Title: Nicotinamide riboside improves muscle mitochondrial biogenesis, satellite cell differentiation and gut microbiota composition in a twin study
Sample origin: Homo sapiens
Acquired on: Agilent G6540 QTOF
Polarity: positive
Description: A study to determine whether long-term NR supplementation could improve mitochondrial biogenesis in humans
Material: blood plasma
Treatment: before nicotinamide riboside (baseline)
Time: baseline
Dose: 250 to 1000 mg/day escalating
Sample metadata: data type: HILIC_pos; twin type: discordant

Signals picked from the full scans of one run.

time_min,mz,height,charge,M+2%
11.92,341.357,3.9e2,-,-
11.92,295.225,3.8e2,-,-
11.93,337.326,7.3e2,-,-
11.93,223.180,3.7e2,-,-
11.94,369.346,4.9e2,-,-
11.94,498.397,4.6e2,-,-
11.94,211.143,4.5e2,-,-
11.94,202.179,4.5e2,-,-
11.95,289.293,7.5e2,-,-
11.95,240.195,6.5e2,-,-
11.95,209.163,5.9e2,-,-
11.95,294.205,5.2e2,-,-
11.96,378.325,8.6e2,1,-
11.96,279.159,5.7e2,-,-
11.96,228.230,5.2e2,-,-
11.96,150.076,4.6e2,-,-
11.96,127.086,3.9e2,-,-
11.97,251.184,6.1e2,-,-
11.97,408.332,5.5e2,-,-
11.97,426.366,4.8e2,-,-
11.97,306.278,4.7e2,-,-
11.97,280.240,4.4e2,-,-
11.98,547.399,6.2e2,-,-
11.98,440.379,6.0e2,-,-
11.98,198.157,6.0e2,-,-
11.98,422.350,5.5e2,-,-
11.98,496.344,5.2e2,-,-
11.98,128.070,4.9e2,-,-
11.98,169.085,4.4e2,-,-
11.98,208.134,4.1e2,-,-
11.98,400.305,3.9e2,-,-
11.98,157.167,3.8e2,-,-
11.99,354.337,6.4e2,-,-
11.99,396.355,5.7e2,-,-
11.99,392.342,4.3e2,-,-
11.99,382.325,4.1e2,-,-
11.99,367.375,4.0e2,-,-
12.00,437.374,5.0e2,-,-
12.00,453.343,4.7e2,-,-
12.00,198.185,4.4e2,-,-
12.00,252.205,3.7e2,-,-
12.01,172.170,6.5e2,-,-
12.01,155.118,6.1e2,-,-
12.01,193.143,4.7e2,-,-
12.01,167.153,4.4e2,-,-
12.01,138.100,4.2e2,-,-
12.01,528.435,4.2e2,-,-
12.02,393.319,4.9e2,-,-
12.02,256.177,4.2e2,-,-
12.03,213.146,7.6e2,-,-
12.03,251.155,6.9e2,-,-
12.03,288.253,4.1e2,-,-
12.04,325.202,6.5e2,-,-
12.04,230.177,5.3e2,-,-
12.04,498.405,4.9e2,-,-
12.04,121.087,3.9e2,-,-
12.04,388.255,3.8e2,-,-
12.05,199.130,1.3e3,-,-
12.05,300.202,6.5e2,-,-
12.05,211.170,6.3e2,-,-
12.05,300.288,4.1e2,-,-
12.05,466.372,3.9e2,-,-
12.06,337.324,7.1e2,-,-
12.06,659.514,6.8e2,-,-
12.06,199.180,6.2e2,-,-
12.06,396.331,4.5e2,-,-
12.06,294.253,4.2e2,-,-
12.07,508.545,5.0e2,-,-
12.07,172.132,4.4e2,-,-
12.07,356.316,4.4e2,-,-
12.07,182.135,4.2e2,-,-
12.07,400.305,3.8e2,-,-
12.08,185.163,6.1e2,-,-
12.08,394.166,5.4e2,-,-
12.08,470.394,4.4e2,-,-
12.08,732.546,4.3e2,-,-
12.08,74.096,4.2e2,-,-
12.08,229.120,4.2e2,-,-
12.08,297.242,3.9e2,-,-
12.09,153.102,6.4e2,-,-
12.09,223.217,5.5e2,-,-
12.09,185.128,3.8e2,-,-
12.10,90.935,1.2e3,-,-
12.10,209.162,7.6e2,-,-
12.10,496.339,6.9e2,-,-
12.10,484.407,5.9e2,-,-
12.10,676.681,4.7e2,-,-
12.10,128.107,4.1e2,-,-
12.10,147.056,4.0e2,-,-
12.11,112.039,5.5e2,-,-
12.11,206.140,5.2e2,-,-
12.11,223.987,4.1e2,-,-
12.11,716.551,4.0e2,-,-
12.11,119.087,3.8e2,-,-
12.12,615.487,9.8e2,-,-
12.12,100.112,4.0e2,-,-
12.12,258.208,3.7e2,-,-
12.13,245.194,7.5e2,-,-
12.13,167.117,5.6e2,-,-
12.13,272.261,4.9e2,-,-
